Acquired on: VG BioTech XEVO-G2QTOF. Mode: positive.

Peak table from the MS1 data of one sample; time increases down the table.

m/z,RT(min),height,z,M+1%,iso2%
184.987,0.07,3.6e2,1,14,-
159.968,0.07,4.5e2,-,-,-
97.969,0.10,3.5e2,-,-,-
163.939,0.10,5.3e2,-,-,-
143.959,0.11,4.6e2,-,-,-
163.941,0.14,5.2e2,-,-,-
159.970,0.15,3.6e2,-,-,-
118.944,0.21,3.4e2,-,-,-
145.928,0.27,3.6e2,-,-,-
184.983,0.28,3.8e2,-,-,-
186.956,0.28,1.0e3,-,-,-
163.941,0.29,4.7e2,-,-,-
143.958,0.33,4.3e2,-,-,-
113.963,0.35,5.3e2,-,-,-
118.942,0.36,5.6e2,-,-,-
113.966,0.37,4.9e2,-,-,-
128.954,0.37,4.9e2,-,-,-
113.962,0.38,5.0e2,-,-,-
159.971,0.38,3.5e2,-,-,-
117.935,0.39,3.5e2,-,-,-
163.940,0.41,5.0e2,-,-,-
145.927,0.41,3.5e2,-,-,-
184.988,0.42,4.0e2,-,-,-
182.991,0.42,3.9e2,-,-,-
182.984,0.45,7.4e2,-,-,-
163.941,0.46,5.2e2,-,-,-
143.959,0.47,3.6e2,-,-,-
182.986,0.48,5.6e2,1,14,-
113.963,0.48,6.6e2,-,-,-
118.944,0.48,4.4e2,-,-,-
128.951,0.49,9.3e2,-,-,-
159.961,0.49,3.6e2,-,-,-
159.969,0.50,4.4e2,-,-,-
182.985,0.50,7.3e2,1,10,-
143.963,0.50,3.5e2,-,-,-
182.988,0.53,4.0e2,1,7,72
118.942,0.54,4.4e2,-,-,-
159.966,0.56,5.5e2,-,-,-
113.966,0.57,4.6e2,-,-,-
117.933,0.58,4.3e2,-,-,-
163.943,0.60,3.9e2,-,-,-
143.959,0.65,5.0e2,-,-,-
117.936,0.66,3.6e2,-,-,-
159.968,0.68,3.6e2,-,-,-
145.931,0.68,4.1e2,-,-,-
153.037,0.70,4.4e2,-,-,-
640.873,0.72,8.9e2,-,-,-
272.939,0.72,3.7e2,-,-,-
412.934,0.72,4.1e2,-,-,-
272.945,0.72,3.9e2,-,-,-
185.959,0.72,3.8e2,-,-,-
415.869,0.72,3.9e2,-,-,-
204.967,0.73,5.7e2,-,-,-
158.013,0.73,5.5e2,-,-,-
243.998,0.73,7.7e2,-,-,-
287.959,0.73,6.1e2,-,-,-
498.908,0.73,6.9e2,-,-,-
413.924,0.73,5.7e2,-,-,-
584.880,0.73,4.5e2,-,-,-
414.877,0.73,4.2e2,-,-,-
538.897,0.73,3.6e2,-,-,-
82.537,0.73,9.3e2,-,-,-
354.939,0.73,8.2e2,-,-,-
107.001,0.73,7.5e2,-,-,-
413.880,0.73,4.6e2,-,-,-
219.985,0.73,9.1e2,-,-,-
243.001,0.73,7.2e2,-,-,-
228.968,0.73,7.0e2,-,-,-
525.896,0.73,6.0e2,-,-,-
356.929,0.73,5.3e2,-,-,-
94.546,0.73,3.8e2,-,-,-
582.894,0.74,8.5e2,-,-,-
496.912,0.74,7.5e2,-,-,-
583.888,0.74,6.5e2,2,36,-
611.900,0.74,6.2e2,-,-,-
498.897,0.74,5.4e2,-,-,-
869.842,0.74,5.1e2,-,-,-
414.906,0.74,3.5e2,-,-,-
526.897,0.74,9.5e2,-,-,-
243.994,0.74,7.7e2,-,-,-
185.967,0.74,6.0e2,-,-,-
582.882,0.74,4.9e2,-,-,-
113.009,0.74,4.6e2,-,-,-
643.905,0.74,4.0e2,-,-,-
468.908,0.74,3.6e2,-,-,-
314.953,0.74,9.1e2,-,-,-
643.880,0.74,9.0e2,-,-,-
583.906,0.74,6.6e2,-,-,-
287.963,0.74,6.3e2,-,-,-
297.941,0.74,5.4e2,-,-,-
755.865,0.74,4.4e2,-,-,-
614.890,0.74,4.2e2,-,-,-
414.931,0.74,3.4e2,-,-,-
185.962,0.74,9.3e2,-,-,-
385.918,0.74,6.7e2,-,-,-
497.913,0.74,5.9e2,-,-,-
315.963,0.74,5.1e2,-,-,-
610.904,0.74,5.0e2,-,-,-
355.939,0.74,4.5e2,-,-,-
160.993,0.74,4.1e2,-,-,-
354.931,0.74,9.9e2,-,-,-
386.927,0.74,9.8e2,1,40,-
610.893,0.74,8.7e2,-,-,-
288.958,0.74,8.1e2,-,-,-
470.914,0.74,6.0e2,-,-,-
315.958,0.74,5.1e2,-,-,-
74.032,0.74,4.0e2,-,-,-
697.885,0.74,3.8e2,-,-,-
613.893,0.75,6.7e2,-,-,-
298.942,0.75,6.7e2,-,-,-
240.954,0.75,6.7e2,-,-,-
66.019,0.75,6.0e2,-,-,-
469.912,0.75,5.1e2,-,-,-
870.846,0.75,4.7e2,-,-,-
527.915,0.75,4.4e2,-,-,-
243.007,0.75,4.2e2,-,-,-
811.860,0.75,3.5e2,-,-,-
425.959,0.75,3.5e2,-,-,-
227.984,0.75,8.2e2,-,-,-
413.872,0.75,6.6e2,-,-,-
812.843,0.75,5.3e2,2,50,-
840.845,0.75,4.9e2,-,-,-
452.890,0.75,4.1e2,-,-,-
469.903,0.75,4.0e2,-,-,-
227.987,0.75,8.7e2,-,-,-
451.909,0.75,6.4e2,-,-,-
525.911,0.75,1.0e3,-,-,-
582.905,0.75,9.9e2,-,-,-
204.970,0.75,9.9e2,-,-,-
468.914,0.75,6.4e2,-,-,-
228.965,0.75,5.7e2,-,-,-
450.916,0.75,5.5e2,-,-,-
423.955,0.75,4.6e2,-,-,-
357.936,0.75,3.6e2,-,-,-
88.990,0.75,9.9e2,-,-,-
498.909,0.75,9.8e2,-,-,-
643.885,0.75,8.9e2,-,-,-
106.004,0.75,6.8e2,-,-,-
100.024,0.75,5.5e2,-,-,-
500.901,0.75,4.5e2,1,35,-
414.921,0.75,4.4e2,-,-,-
528.899,0.75,4.2e2,-,-,-
869.859,0.76,5.1e2,-,-,-
186.959,0.76,5.0e2,-,-,-
527.894,0.76,4.3e2,-,-,-
726.871,0.76,3.7e2,-,-,-
82.014,0.76,1.0e3,-,-,-
265.017,0.76,9.7e2,-,-,-
315.956,0.76,5.2e2,-,-,-
297.947,0.76,5.2e2,-,-,-
753.865,0.76,4.6e2,-,-,-
316.953,0.76,4.1e2,-,-,-
452.905,0.76,9.8e2,-,-,-
87.994,0.76,9.4e2,-,-,-
583.897,0.76,8.0e2,-,-,-
613.886,0.76,7.0e2,-,-,-
356.935,0.76,6.4e2,-,-,-
497.903,0.76,6.4e2,-,-,-
644.886,0.76,4.2e2,-,-,-
240.951,0.76,5.8e2,-,-,-
287.956,0.76,5.1e2,-,-,-
499.912,0.76,5.4e2,-,-,-
453.905,0.76,5.2e2,-,-,-
470.905,0.76,4.8e2,-,-,-
73.533,0.76,8.0e2,-,-,-
272.948,0.76,5.4e2,-,-,-
265.012,0.77,6.8e2,-,-,-
613.899,0.77,5.0e2,-,-,-
263.933,0.77,4.1e2,-,-,-
468.920,0.77,3.6e2,-,-,-
271.947,0.77,5.9e2,-,-,-
355.937,0.77,5.0e2,-,-,-
309.973,0.77,3.6e2,-,-,-
498.907,0.77,6.2e2,-,-,-
497.916,0.77,5.2e2,-,-,-
496.906,0.77,4.8e2,-,-,-
141.959,0.77,4.6e2,-,-,-
385.930,0.78,7.5e2,-,-,-
434.846,0.79,9.0e2,-,-,-
146.166,0.79,5.0e2,-,-,-
436.844,0.79,3.8e2,1,29,-
324.864,0.79,8.6e2,-,-,-
602.768,0.79,7.1e2,1,26,50
237.902,0.79,5.5e2,-,-,-
686.729,0.79,4.0e2,-,-,-
491.787,0.80,3.9e2,-,-,-
658.714,0.80,8.5e2,-,-,-
574.753,0.80,7.5e2,-,-,-
406.830,0.80,9.8e2,-,-,-
740.675,0.80,6.8e2,1,50,67
826.631,0.80,4.6e2,-,-,-
1078.506,0.80,3.8e2,-,-,-
1063.511,0.80,4.7e2,1,56,-
880.593,0.80,4.7e2,-,-,-
910.594,0.80,4.2e2,-,-,-
1020.532,0.80,3.6e2,-,-,-
978.552,0.80,3.5e2,1,65,-
526.761,0.81,5.5e2,-,-,-
404.822,0.81,5.2e2,-,-,-
1146.474,0.81,4.1e2,-,-,-
